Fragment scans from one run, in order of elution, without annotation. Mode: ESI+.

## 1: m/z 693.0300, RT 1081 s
m/z | 408.9796 | 423.1828 | 427.1521 | 468.8546 | 483.3277 | 486.7529 | 491.0424 | 550.9808 | 551.9644 | 611.0823 | 612.0640 | 613.0646
INTENSITY | 1 | 1 | 6 | 2 | 1 | 1 | 2 | 16 | 4 | 100 | 27 | 5

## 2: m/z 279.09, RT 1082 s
m/z | 149.0213 | 150.9960 | 204.1672 | 204.8843 | 219.0352 | 232.9394 | 236.9541 | 250.2459 | 261.0755
INTENSITY | 29 | 1 | 16 | 100 | 2 | 2 | 1 | 2 | 2

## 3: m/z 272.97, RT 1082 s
m/z | 108.9081 | 116.8973 | 129.1174 | 130.9124 | 144.8438 | 146.9397 | 147.9445 | 150.1574 | 159.0097 | 161.0572 | 171.2018 | 185.1391 | 195.1493 | 199.1208 | 202.2120 | 203.1526 | 211.1969 | 227.1870 | 231.1976 | 237.2557 | 255.1527 | 256.7193
INTENSITY | 3 | 7 | 3 | 6 | 5 | 3 | 2 | 2 | 10 | 3 | 8 | 6 | 5 | 4 | 5 | 5 | 8 | 9 | 3 | 18 | 100 | 9

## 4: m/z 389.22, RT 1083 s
m/z | 135.0334 | 140.9528 | 150.9594 | 169.0634 | 232.1216 | 266.0932 | 292.1776
INTENSITY | 3 | 1 | 19 | 17 | 33 | 13 | 100

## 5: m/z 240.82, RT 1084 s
m/z | 72.0387 | 81.0277 | 94.8982 | 129.0216 | 130.8640 | 132.9133 | 141.1580 | 145.1922 | 157.0622 | 158.9162 | 168.0694 | 171.1619 | 181.1165 | 183.0782 | 187.8772 | 195.1357 | 196.9566 | 198.1945 | 199.1649 | 205.1662 | 223.1907 | 226.1382
INTENSITY | 3 | 4 | 10 | 3 | 3 | 12 | 9 | 8 | 4 | 2 | 3 | 9 | 8 | 9 | 6 | 13 | 10 | 4 | 14 | 15 | 100 | 22

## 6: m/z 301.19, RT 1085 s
m/z | 133.0281 | 160.8706 | 164.0047 | 164.8712 | 171.1516 | 176.9279 | 189.0975 | 203.1268 | 209.2393 | 211.2627 | 227.1153 | 237.2997 | 240.2438 | 241.2748 | 243.2437 | 245.1028 | 255.1667 | 257.0548 | 258.1321 | 265.2675 | 283.2692 | 287.8380
INTENSITY | 14 | 16 | 22 | 14 | 12 | 10 | 14 | 19 | 13 | 13 | 22 | 16 | 56 | 13 | 10 | 44 | 19 | 8 | 13 | 40 | 100 | 11

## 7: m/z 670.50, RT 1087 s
m/z | 326.1353 | 342.8127 | 375.2915 | 388.1955 | 391.8204 | 438.4985 | 535.1328 | 540.2411 | 555.1218 | 557.9457 | 589.3767 | 590.9622 | 609.6183 | 611.5140 | 612.7469 | 615.3928 | 626.5319 | 627.2705 | 637.6719 | 652.3901 | 653.1973 | 661.2729
INTENSITY | 21 | 45 | 20 | 33 | 94 | 23 | 21 | 32 | 37 | 39 | 24 | 44 | 26 | 30 | 52 | 20 | 49 | 36 | 25 | 100 | 32 | 52

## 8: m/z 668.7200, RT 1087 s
m/z | 262.9065 | 395.3527 | 397.0494 | 407.3686 | 421.2179 | 433.3805 | 496.3070 | 523.7498 | 531.6433 | 532.4664 | 533.4696 | 541.2251 | 568.9286 | 609.3373 | 611.1303 | 625.6581 | 630.0650 | 633.3577 | 637.0076 | 637.7931 | 647.3124 | 650.4833
INTENSITY | 7 | 7 | 13 | 10 | 10 | 8 | 10 | 9 | 10 | 7 | 13 | 25 | 15 | 15 | 31 | 6 | 17 | 16 | 10 | 7 | 12 | 100

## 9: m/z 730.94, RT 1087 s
m/z | 292.2817 | 303.2309 | 341.6599 | 381.1971 | 460.3071 | 475.4383 | 593.7058 | 594.7341 | 632.3008 | 645.5438 | 651.8356 | 662.7940 | 667.5126 | 668.8102 | 675.9725 | 692.8075 | 697.7990 | 698.4064 | 699.4281 | 703.9083 | 712.7267 | 713.4730
INTENSITY | 29 | 29 | 42 | 26 | 31 | 21 | 92 | 30 | 42 | 55 | 26 | 58 | 48 | 22 | 22 | 68 | 23 | 27 | 24 | 33 | 39 | 100

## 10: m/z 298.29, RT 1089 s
m/z | 100.1061 | 107.1239 | 143.9911 | 160.1897 | 163.0456 | 163.9802 | 173.9478 | 180.1319 | 215.7487 | 222.1757 | 229.8045 | 237.1387 | 262.2615 | 277.1544 | 280.2092 | 290.1893
INTENSITY | 33 | 3 | 4 | 8 | 100 | 3 | 1 | 51 | 3 | 2 | 1 | 1 | 56 | 1 | 20 | 3

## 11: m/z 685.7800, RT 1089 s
m/z | 429.0865 | 488.8586 | 494.9016 | 513.2456 | 525.1464 | 526.2368 | 541.0394 | 544.3722 | 548.8308 | 559.0181 | 560.1481 | 586.2363 | 587.1143 | 590.3766 | 608.6621 | 638.9261 | 639.6783 | 640.5527 | 649.4340 | 654.5021 | 667.6005 | 668.6880
INTENSITY | 8 | 4 | 3 | 14 | 30 | 5 | 3 | 3 | 8 | 100 | 26 | 42 | 9 | 3 | 23 | 3 | 3 | 3 | 4 | 2 | 15 | 17

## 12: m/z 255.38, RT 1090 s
m/z | 86.0196 | 87.9229 | 94.0679 | 94.9392 | 96.9245 | 99.9080 | 101.9738 | 132.0768 | 137.0898 | 146.0042 | 147.1745 | 156.9147 | 163.0900 | 185.1050 | 196.9217 | 212.2442 | 213.0706 | 219.2308 | 227.2440 | 237.2241 | 240.0909 | 248.1945
INTENSITY | 2 | 100 | 2 | 3 | 2 | 2 | 30 | 11 | 2 | 12 | 2 | 5 | 3 | 4 | 4 | 3 | 2 | 6 | 16 | 32 | 3 | 2

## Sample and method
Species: Hyalidium penicilliforme
Acquired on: LTQ Advantage Max spectrometer
Study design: Cyanobacterial strains identified as Hyalidium penicilliforme were profiled by mass spectrometry, apparently for molecular networking.
This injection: method: LTQ Advantage Max
Project: Cyanobacteria, Hyalidium penicilliforme
